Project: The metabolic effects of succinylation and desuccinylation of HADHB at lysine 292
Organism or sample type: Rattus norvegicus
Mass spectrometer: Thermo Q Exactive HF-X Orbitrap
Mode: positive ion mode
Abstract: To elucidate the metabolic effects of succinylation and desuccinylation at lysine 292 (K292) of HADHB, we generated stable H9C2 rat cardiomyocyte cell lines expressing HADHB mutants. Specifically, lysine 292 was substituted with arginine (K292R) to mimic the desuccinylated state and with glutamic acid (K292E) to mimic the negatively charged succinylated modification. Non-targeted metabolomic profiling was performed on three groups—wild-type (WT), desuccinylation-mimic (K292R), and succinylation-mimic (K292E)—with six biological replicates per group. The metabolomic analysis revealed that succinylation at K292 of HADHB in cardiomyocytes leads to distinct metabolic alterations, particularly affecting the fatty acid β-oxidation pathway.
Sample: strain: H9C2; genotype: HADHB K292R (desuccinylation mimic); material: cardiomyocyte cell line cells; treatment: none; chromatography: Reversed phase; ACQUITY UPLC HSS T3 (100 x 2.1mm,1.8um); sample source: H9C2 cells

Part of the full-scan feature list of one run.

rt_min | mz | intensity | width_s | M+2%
6.31 | 140.0109 | 1.5e7 | 8 | -
6.33 | 300.2907 | 3.9e7 | 7 | -
6.33 | 80.0501 | 1.2e7 | 61 | -
6.34 | 282.2790 | 4.7e7 | 7 | -
6.34 | 761.5933 | 3.8e7 | 3 | -
6.34 | 759.5774 | 2.8e7 | 3 | -
6.34 | 133.0652 | 2.1e7 | 6 | -
6.36 | 310.1640 | 7.2e7 | 6 | -
6.36 | 431.2050 | 2.3e7 | 5 | -
6.36 | 178.1232 | 1.4e7 | 5 | -
6.37 | 468.3087 | 1.1e8 | 5 | 4
6.38 | 293.1385 | 1.7e8 | 5 | -
6.38 | 145.0649 | 1.2e8 | 5 | -
6.38 | 375.3303 | 3.1e7 | 6 | -
6.38 | 233.1178 | 2.6e7 | 2 | -
6.38 | 163.0751 | 2.5e7 | 5 | -
6.38 | 205.0864 | 2.2e7 | 5 | -
6.38 | 372.3129 | 1.8e7 | 5 | -
6.38 | 205.1226 | 1.7e7 | 5 | -
6.38 | 315.1192 | 1.4e7 | 4 | -
6.39 | 415.2123 | 6.4e8 | 5 | 4
6.39 | 432.2394 | 1.6e8 | 5 | 5
6.39 | 119.0860 | 9.9e7 | 6 | -
6.39 | 135.0809 | 4.2e7 | 6 | -
6.39 | 316.3205 | 3.6e7 | 9 | -
6.39 | 437.1927 | 3.2e7 | 5 | 6
6.39 | 281.1373 | 3.2e7 | 5 | -
6.39 | 460.2703 | 2.8e7 | 5 | -
6.39 | 531.2741 | 2.4e7 | 4 | -
6.39 | 846.4442 | 2.1e7 | 5 | -
6.39 | 91.0545 | 1.9e7 | 6 | -
6.39 | 453.1654 | 1.9e7 | 5 | -
6.39 | 524.3697 | 1.6e7 | 43 | -
6.39 | 371.2192 | 1.3e7 | 11 | -
6.39 | 107.0857 | 1.2e7 | 6 | -
6.43 | 233.1096 | 9.2e7 | 4 | 5
6.43 | 500.2760 | 2.1e7 | 6 | -
6.43 | 647.3163 | 1.5e7 | 3 | -
6.44 | 734.5713 | 3.8e7 | 16 | -
6.44 | 542.3223 | 2.4e7 | 6 | -
6.44 | 135.1171 | 1.8e7 | 5 | -
6.44 | 153.1275 | 1.5e7 | 7 | -
6.46 | 180.1384 | 2.8e8 | 5 | 1
6.46 | 209.1905 | 8.5e7 | 6 | -
6.46 | 191.1797 | 3.5e7 | 6 | -
6.46 | 250.2165 | 3.2e7 | 5 | -
6.46 | 285.2036 | 2.3e7 | 6 | -
6.46 | 707.5440 | 1.5e7 | 12 | -
6.46 | 752.5607 | 1.3e7 | 31 | -
6.46 | 546.3221 | 1.3e7 | 7 | -
6.46 | 302.3063 | 1.2e7 | 7 | 78
6.47 | 263.2220 | 5.1e7 | 6 | -
6.47 | 280.2486 | 4.0e7 | 5 | -
6.48 | 307.2470 | 8.1e7 | 5 | 2
6.48 | 324.2734 | 7.8e7 | 6 | -
6.48 | 329.2283 | 3.6e7 | 5 | -
6.48 | 297.2419 | 1.6e7 | 7 | -
6.49 | 368.3000 | 5.8e7 | 5 | 3
6.49 | 373.2548 | 2.3e7 | 5 | -
6.49 | 412.3257 | 2.2e7 | 6 | -
6.49 | 253.1613 | 1.8e7 | 5 | -
6.50 | 233.1178 | 9.2e8 | 5 | 2
6.50 | 398.3259 | 1.7e7 | 5 | -
6.52 | 244.2269 | 4.2e8 | 6 | 1
6.52 | 351.2728 | 2.3e7 | 5 | -
6.52 | 748.5227 | 1.2e7 | 29 | -
6.54 | 494.3237 | 1.8e8 | 8 | 6
6.58 | 750.5466 | 2.9e7 | 45 | -
6.59 | 361.3028 | 2.1e8 | 5 | -
6.59 | 362.3075 | 8.8e7 | 5 | 3
6.59 | 482.3235 | 5.4e7 | 6 | 5
6.59 | 360.2987 | 4.7e7 | 5 | -
6.59 | 298.3093 | 2.5e7 | 14 | -
6.59 | 184.0729 | 1.4e7 | 37 | -
6.59 | 379.3154 | 1.3e7 | 5 | -
6.62 | 703.5727 | 1.7e8 | 32 | -
6.62 | 760.5798 | 1.4e8 | 26 | -
6.62 | 526.2930 | 9.1e7 | 5 | -
6.62 | 330.3372 | 5.3e7 | 7 | -
6.62 | 784.5854 | 5.0e7 | 24 | -
6.62 | 705.5904 | 4.8e7 | 45 | 7
6.62 | 808.5847 | 3.6e7 | 38 | -
6.62 | 288.1996 | 2.8e7 | 12 | 7
6.62 | 724.5241 | 2.4e7 | 46 | -
6.62 | 701.5623 | 1.2e7 | 20 | -
6.63 | 502.2939 | 1.6e8 | 7 | 6
6.63 | 758.5662 | 1.1e8 | 25 | -
6.63 | 782.5716 | 5.2e7 | 25 | -
6.63 | 568.3370 | 4.5e7 | 5 | -
6.63 | 746.5676 | 4.1e7 | 25 | -
6.63 | 731.6093 | 2.1e7 | 35 | -
6.63 | 730.5340 | 2.0e7 | 22 | -
6.63 | 772.5877 | 1.6e7 | 23 | -
6.64 | 420.3408 | 2.5e8 | 5 | 10
6.64 | 732.5550 | 1.6e8 | 25 | -
6.64 | 438.3526 | 1.2e8 | 6 | 12
6.64 | 419.3342 | 6.6e7 | 5 | -
6.64 | 875.6920 | 6.2e7 | 4 | 38
6.64 | 786.5949 | 5.7e7 | 26 | -
6.64 | 734.5708 | 5.5e7 | 7 | -
6.64 | 766.5777 | 1.6e7 | 24 | -
6.64 | 718.5940 | 1.5e7 | 8 | -
6.64 | 345.3090 | 1.3e7 | 5 | -
6.65 | 544.3399 | 2.3e8 | 5 | 6
6.65 | 520.3374 | 1.2e8 | 5 | 7
6.65 | 706.5363 | 4.9e7 | 37 | -
6.65 | 810.5998 | 3.9e7 | 24 | 19
6.65 | 720.5503 | 2.1e7 | 25 | -
6.65 | 762.5902 | 1.6e7 | 24 | -
6.67 | 809.5850 | 1.9e7 | 22 | -
6.67 | 223.0640 | 1.4e7 | 4 | -
6.67 | 756.5528 | 1.3e7 | 20 | -
6.69 | 217.1593 | 1.3e8 | 5 | -
6.69 | 200.2013 | 3.4e7 | 4 | -
6.69 | 751.5411 | 1.2e7 | 17 | -
6.72 | 528.3088 | 5.3e7 | 8 | 6
6.72 | 508.3407 | 2.0e7 | 7 | -
6.72 | 341.2678 | 1.8e7 | 7 | -
6.73 | 403.3606 | 4.7e9 | 7 | 4
6.73 | 199.1687 | 1.5e8 | 5 | -
6.73 | 366.2856 | 7.9e7 | 5 | -
6.73 | 400.3427 | 6.7e7 | 7 | 27
6.73 | 100.8378 | 4.2e7 | 7 | -
6.73 | 349.2565 | 4.2e7 | 5 | -
6.73 | 100.8418 | 3.0e7 | 7 | -
6.73 | 371.2388 | 2.6e7 | 4 | -
6.73 | 497.3457 | 2.5e7 | 5 | -
6.73 | 570.3574 | 2.5e7 | 7 | -
6.73 | 333.2632 | 2.3e7 | 7 | -
6.73 | 805.7169 | 2.3e7 | 4 | -
6.73 | 394.3147 | 2.1e7 | 10 | -
6.73 | 305.2319 | 1.8e7 | 4 | -
6.74 | 410.3105 | 8.1e7 | 5 | -
6.74 | 454.3392 | 2.7e7 | 5 | -
6.74 | 415.2680 | 2.4e7 | 4 | -
6.74 | 393.2834 | 1.8e7 | 5 | -
6.75 | 294.2636 | 3.3e7 | 5 | -
6.75 | 277.2362 | 3.1e7 | 5 | -
6.77 | 382.3153 | 3.3e8 | 4 | 3
6.77 | 526.5276 | 2.3e8 | 5 | -
6.77 | 338.2899 | 2.1e8 | 5 | 2
6.77 | 426.3437 | 2.0e8 | 4 | 4
6.77 | 321.2636 | 1.4e8 | 4 | 3
6.77 | 470.3662 | 8.4e7 | 4 | 4
6.77 | 365.2902 | 6.6e7 | 4 | -
6.77 | 387.2699 | 6.5e7 | 4 | -
6.77 | 276.1590 | 5.0e7 | 4 | -
6.77 | 431.2961 | 4.5e7 | 4 | -
6.77 | 343.2466 | 4.2e7 | 5 | -
6.77 | 514.3941 | 3.8e7 | 5 | -
6.77 | 291.1960 | 3.1e7 | 4 | -
6.77 | 409.3156 | 2.2e7 | 4 | -
6.77 | 558.4197 | 1.5e7 | 5 | -
6.77 | 403.2441 | 1.3e7 | 7 | -
6.78 | 527.5342 | 1.5e8 | 5 | 3
6.78 | 525.5237 | 1.4e8 | 5 | -
6.78 | 524.5164 | 4.3e7 | 5 | -
6.78 | 350.2890 | 2.5e7 | 10 | -
6.80 | 454.2924 | 2.4e7 | 5 | -
6.80 | 321.1704 | 1.5e7 | 4 | -
6.80 | 546.3568 | 1.4e7 | 6 | -
6.82 | 496.3414 | 4.4e8 | 5 | 5
6.85 | 707.5346 | 1.6e7 | 16 | -
6.87 | 426.3584 | 2.6e7 | 4 | -
6.87 | 391.2854 | 2.3e7 | 10 | -
6.87 | 242.2841 | 1.2e7 | 10 | -
6.88 | 734.5611 | 3.7e7 | 16 | -
6.88 | 322.2572 | 1.4e7 | 5 | -
6.89 | 366.2859 | 3.9e7 | 6 | -
6.89 | 349.2581 | 2.5e7 | 5 | -
6.89 | 249.1850 | 2.1e7 | 4 | -
6.89 | 371.2389 | 1.3e7 | 5 | -
6.89 | 235.1695 | 1.3e7 | 4 | -
6.90 | 480.3059 | 2.0e7 | 5 | -
6.93 | 522.3566 | 1.8e8 | 5 | 5
6.93 | 438.2986 | 8.7e7 | 4 | 11
6.93 | 410.3107 | 4.4e7 | 6 | -
6.93 | 714.5690 | 3.3e7 | 10 | -
6.93 | 454.3390 | 1.8e7 | 5 | -
6.94 | 480.3453 | 3.4e7 | 3 | -
6.94 | 670.5448 | 3.0e7 | 6 | 10
6.94 | 704.5147 | 1.5e7 | 7 | -
6.95 | 308.2788 | 7.5e8 | 2 | 2
6.95 | 528.4124 | 2.5e8 | 3 | -
6.95 | 313.2360 | 1.8e8 | 2 | -
6.95 | 572.4392 | 1.3e8 | 2 | -
6.95 | 247.2269 | 7.5e7 | 5 | -
6.95 | 616.4642 | 6.2e7 | 3 | -
6.95 | 151.0964 | 3.9e7 | 3 | -
6.95 | 329.2089 | 3.5e7 | 3 | -
6.95 | 593.3668 | 1.2e7 | 2 | -
6.97 | 291.2523 | 9.3e8 | 3 | 2
6.97 | 484.3829 | 4.8e8 | 9 | 5
6.97 | 533.3641 | 5.4e7 | 5 | -
6.97 | 467.3581 | 3.8e7 | 6 | -
6.97 | 577.3887 | 2.1e7 | 3 | -
6.97 | 549.3392 | 1.4e7 | 5 | -
6.98 | 335.2779 | 1.4e9 | 7 | 3
6.98 | 423.3314 | 2.1e8 | 7 | 4
6.98 | 489.3415 | 1.5e8 | 7 | 6
6.98 | 505.3115 | 2.9e7 | 13 | -
6.98 | 195.1231 | 2.7e7 | 10 | -
6.98 | 83.8178 | 1.3e7 | 6 | -
6.99 | 379.3039 | 8.4e8 | 7 | 4
6.99 | 417.2596 | 1.2e8 | 12 | 9
6.99 | 461.2878 | 7.5e7 | 12 | 10
6.99 | 373.2356 | 6.7e7 | 13 | 9
7.01 | 401.2861 | 7.4e8 | 10 | 4
7.01 | 445.3119 | 4.5e8 | 7 | 5
7.01 | 239.1490 | 2.0e7 | 11 | -
7.01 | 468.3912 | 1.6e7 | 13 | -
7.01 | 99.0845 | 1.4e7 | 10 | -
7.03 | 396.3316 | 2.0e9 | 11 | 4
7.03 | 440.3599 | 1.1e9 | 11 | 5
7.03 | 357.2604 | 2.9e8 | 13 | -
7.04 | 352.3061 | 9.8e8 | 13 | 3
7.04 | 424.3619 | 3.0e7 | 13 | -
7.04 | 99.0806 | 1.8e7 | 11 | -
7.05 | 338.3406 | 1.2e7 | 5 | -
7.08 | 670.5452 | 2.9e7 | 7 | -
7.08 | 380.3369 | 2.0e7 | 13 | -
7.15 | 718.5276 | 1.6e7 | 4 | -
7.15 | 366.3199 | 1.3e7 | 5 | -
7.16 | 630.4765 | 7.8e7 | 4 | 9
7.16 | 674.5047 | 3.9e7 | 4 | -
7.18 | 542.4232 | 2.0e8 | 4 | 6
7.18 | 586.4532 | 1.3e8 | 3 | 7
7.18 | 548.3822 | 2.2e7 | 4 | -
7.18 | 607.3816 | 1.4e7 | 4 | -
7.18 | 592.4108 | 1.2e7 | 4 | -
7.19 | 498.4015 | 3.1e8 | 4 | 5
7.19 | 454.3754 | 2.9e8 | 4 | 5
7.19 | 459.3272 | 1.1e8 | 4 | 5
7.19 | 503.3516 | 1.1e8 | 4 | 5
7.19 | 410.3465 | 1.0e8 | 4 | -
7.19 | 415.3027 | 4.5e7 | 4 | 5
7.19 | 634.4546 | 3.5e7 | 4 | -
7.19 | 519.3324 | 2.4e7 | 4 | 12
7.19 | 678.4800 | 1.9e7 | 4 | -
7.19 | 475.3054 | 1.9e7 | 4 | 11
7.19 | 563.3525 | 1.8e7 | 4 | -
7.19 | 124.0870 | 1.5e7 | 6 | -
7.19 | 393.3203 | 1.4e7 | 4 | -
7.19 | 437.3479 | 1.2e7 | 4 | -
7.20 | 590.4297 | 5.9e7 | 5 | -
7.20 | 595.3813 | 2.1e7 | 5 | 7
7.20 | 639.4071 | 1.4e7 | 4 | -
7.21 | 546.3983 | 7.3e7 | 4 | -
7.21 | 502.3729 | 6.4e7 | 5 | -
7.21 | 458.3472 | 5.0e7 | 5 | -
7.21 | 507.3294 | 3.0e7 | 5 | 7
7.21 | 551.3541 | 2.6e7 | 5 | 9
7.21 | 463.3028 | 1.6e7 | 5 | -
7.21 | 414.3198 | 1.2e7 | 4 | -
7.21 | 567.3276 | 1.2e7 | 4 | -
7.31 | 104.1075 | 1.3e8 | 35 | -
7.31 | 146.1172 | 1.2e7 | 33 | -
7.35 | 644.4965 | 6.6e7 | 4 | 8
7.35 | 688.5223 | 3.7e7 | 4 | 10
7.35 | 649.4515 | 1.9e7 | 5 | 9
7.37 | 600.4665 | 9.5e7 | 4 | 8
7.37 | 605.4250 | 3.8e7 | 5 | 6
7.37 | 621.3983 | 1.6e7 | 5 | 15
7.38 | 512.4148 | 2.3e8 | 4 | 6
7.38 | 556.4406 | 1.7e8 | 5 | 6
7.38 | 561.3980 | 6.8e7 | 4 | 6
7.38 | 577.3741 | 2.4e7 | 4 | 13
7.39 | 468.3903 | 1.4e8 | 5 | 5
7.39 | 517.3690 | 9.2e7 | 5 | 6
7.39 | 533.3438 | 3.1e7 | 5 | 13
7.39 | 124.0869 | 1.5e7 | 5 | -
7.41 | 473.3426 | 9.7e7 | 5 | 4
7.41 | 424.3619 | 7.9e7 | 5 | 4
7.41 | 380.3367 | 3.7e7 | 7 | 4
7.41 | 489.3178 | 2.8e7 | 6 | 10
7.41 | 363.3093 | 2.4e7 | 6 | -
7.41 | 385.2936 | 2.2e7 | 5 | -
7.41 | 445.2906 | 2.0e7 | 5 | -
7.43 | 429.3177 | 6.7e7 | 5 | 4
7.43 | 407.3379 | 1.9e7 | 6 | 4
7.47 | 454.3753 | 1.4e7 | 5 | 4
7.54 | 746.5678 | 1.6e7 | 5 | -
7.55 | 658.5095 | 4.9e7 | 4 | 10
7.55 | 702.5323 | 2.8e7 | 5 | -
7.55 | 663.4625 | 2.1e7 | 4 | 9
7.57 | 614.4813 | 7.9e7 | 5 | 8
7.57 | 619.4408 | 3.5e7 | 5 | 9
7.58 | 570.4595 | 1.3e8 | 5 | 7
7.58 | 591.3857 | 2.1e7 | 6 | 12
7.58 | 635.4164 | 1.3e7 | 5 | 16
7.59 | 526.4305 | 1.1e8 | 5 | 7
7.59 | 575.4134 | 6.0e7 | 6 | 7
7.60 | 531.3859 | 8.5e7 | 5 | 6
7.60 | 547.3592 | 1.8e7 | 5 | 11
7.64 | 487.3605 | 4.8e7 | 4 | 5
7.64 | 482.4034 | 3.3e7 | 5 | 5
7.65 | 517.3691 | 1.6e7 | 5 | 6
7.65 | 124.0869 | 1.3e7 | 3 | -
7.67 | 512.4148 | 2.6e7 | 5 | 5
7.68 | 468.3904 | 2.9e7 | 5 | 5
7.68 | 424.3619 | 2.3e7 | 5 | 5
7.68 | 473.3428 | 2.2e7 | 5 | 5
7.68 | 429.3177 | 1.8e7 | 5 | 4
7.68 | 380.3368 | 1.3e7 | 5 | 4
7.68 | 438.3778 | 1.3e7 | 5 | 3
7.68 | 443.3360 | 1.2e7 | 5 | -
7.78 | 760.5796 | 2.0e7 | 5 | 12
7.79 | 716.5510 | 3.1e7 | 5 | 11
7.79 | 721.5075 | 1.4e7 | 5 | 10
7.81 | 672.5248 | 5.2e7 | 5 | 9
7.81 | 677.4852 | 2.3e7 | 8 | 9
7.82 | 628.5008 | 8.8e7 | 5 | 8
7.82 | 633.4522 | 4.1e7 | 7 | 9
7.83 | 649.4253 | 1.4e7 | 7 | 15
7.84 | 584.4761 | 1.1e8 | 5 | 7
7.84 | 124.0868 | 1.2e7 | 5 | -
7.86 | 605.4012 | 1.8e7 | 6 | 13
7.87 | 540.4484 | 3.2e7 | 7 | 5
7.88 | 589.4297 | 8.6e7 | 7 | 7
7.89 | 545.4053 | 1.2e8 | 5 | 6
7.89 | 531.3858 | 2.4e7 | 4 | 6
7.89 | 575.4134 | 1.7e7 | 4 | 7
7.89 | 561.3764 | 1.5e7 | 6 | 11
7.94 | 501.3770 | 6.0e7 | 5 | 5
7.96 | 496.4188 | 2.4e7 | 5 | 5
8.06 | 774.5960 | 1.8e7 | 5 | 13
8.06 | 779.5490 | 1.3e7 | 5 | 12
8.08 | 730.5701 | 3.0e7 | 5 | -
8.08 | 735.5229 | 2.2e7 | 5 | 10
8.09 | 686.5390 | 4.6e7 | 5 | 9
8.09 | 691.4992 | 3.5e7 | 7 | 9
8.12 | 642.5165 | 3.7e7 | 7 | 9
8.13 | 647.4667 | 5.4e7 | 7 | 9
8.13 | 663.4437 | 1.2e7 | 7 | 14
8.21 | 603.4468 | 3.5e7 | 7 | 7
8.21 | 598.4889 | 1.5e7 | 8 | 8
8.28 | 559.4185 | 2.6e7 | 7 | 6
8.30 | 554.4639 | 1.5e7 | 8 | 7
8.42 | 788.6109 | 1.5e7 | 5 | 12
8.45 | 744.5789 | 2.6e7 | 7 | 14
8.45 | 749.5429 | 1.8e7 | 8 | 12
8.49 | 700.5571 | 5.2e7 | 6 | 10
8.49 | 705.5099 | 4.4e7 | 6 | 9
8.56 | 656.5276 | 4.3e7 | 6 | 9
8.59 | 612.5069 | 2.7e7 | 5 | 8
8.60 | 661.4853 | 4.5e7 | 8 | 9
8.66 | 617.4598 | 8.1e7 | 7 | 8
8.66 | 633.4350 | 1.3e7 | 8 | -
8.74 | 895.6376 | 1.2e7 | 2 | -
8.75 | 104.9929 | 2.0e8 | 2 | -
8.75 | 146.0187 | 5.5e7 | 2 | -
8.75 | 105.0426 | 5.1e7 | 2 | -
8.75 | 782.5720 | 3.7e7 | 4 | -
8.75 | 786.6027 | 3.1e7 | 6 | 21
8.75 | 140.0682 | 2.8e7 | 2 | -
8.75 | 808.5845 | 2.4e7 | 4 | -
8.75 | 810.6005 | 2.1e7 | 6 | 22
8.75 | 120.1021 | 1.9e7 | 2 | -
8.75 | 784.5859 | 1.9e7 | 6 | -
8.75 | 754.5335 | 1.7e7 | 3 | -
8.75 | 780.5536 | 1.5e7 | 3 | -
8.76 | 703.5727 | 9.1e7 | 6 | -
8.76 | 732.5546 | 5.6e7 | 7 | -
8.76 | 758.5679 | 4.2e7 | 6 | -
8.76 | 413.2659 | 2.9e7 | 3 | -
8.76 | 750.5467 | 2.6e7 | 6 | -
8.76 | 222.0553 | 2.6e7 | 4 | -
8.76 | 357.2602 | 2.5e7 | 4 | -
8.76 | 524.3705 | 2.5e7 | 6 | -
8.76 | 705.5898 | 2.4e7 | 7 | -
8.76 | 391.2852 | 2.3e7 | 4 | -
8.76 | 165.0512 | 2.0e7 | 4 | -
8.76 | 222.0055 | 1.9e7 | 2 | -
8.76 | 313.2358 | 1.8e7 | 4 | -
8.76 | 746.5681 | 1.4e7 | 7 | -
8.76 | 731.6098 | 1.3e7 | 6 | -
8.76 | 466.3289 | 1.3e7 | 4 | -
8.78 | 111.0205 | 9.1e8 | 4 | -
8.78 | 102.0345 | 4.9e8 | 4 | -
8.78 | 112.0183 | 3.5e8 | 4 | 4
8.78 | 111.5190 | 2.2e8 | 3 | 2
8.78 | 131.5338 | 2.2e8 | 4 | 4
8.78 | 199.0013 | 1.7e8 | 4 | -
8.78 | 181.0280 | 1.6e8 | 3 | -
8.78 | 122.5473 | 1.2e8 | 3 | -
8.78 | 111.0392 | 1.2e8 | 4 | -
8.78 | 109.5220 | 1.2e8 | 4 | -
8.78 | 94.0457 | 1.1e8 | 3 | -
8.78 | 89.5071 | 1.0e8 | 3 | -
8.78 | 132.5314 | 9.2e7 | 4 | -
8.78 | 760.5802 | 7.3e7 | 6 | -
8.78 | 139.9879 | 6.7e7 | 4 | 34
8.78 | 200.9960 | 6.4e7 | 4 | 13
8.78 | 90.5074 | 6.1e7 | 4 | -
8.78 | 156.9910 | 5.5e7 | 5 | -
8.78 | 139.0177 | 5.3e7 | 5 | -
8.78 | 199.9989 | 4.9e7 | 3 | -
8.78 | 113.0171 | 4.4e7 | 4 | -
8.78 | 102.5359 | 4.1e7 | 4 | -
8.78 | 90.5266 | 3.9e7 | 3 | -
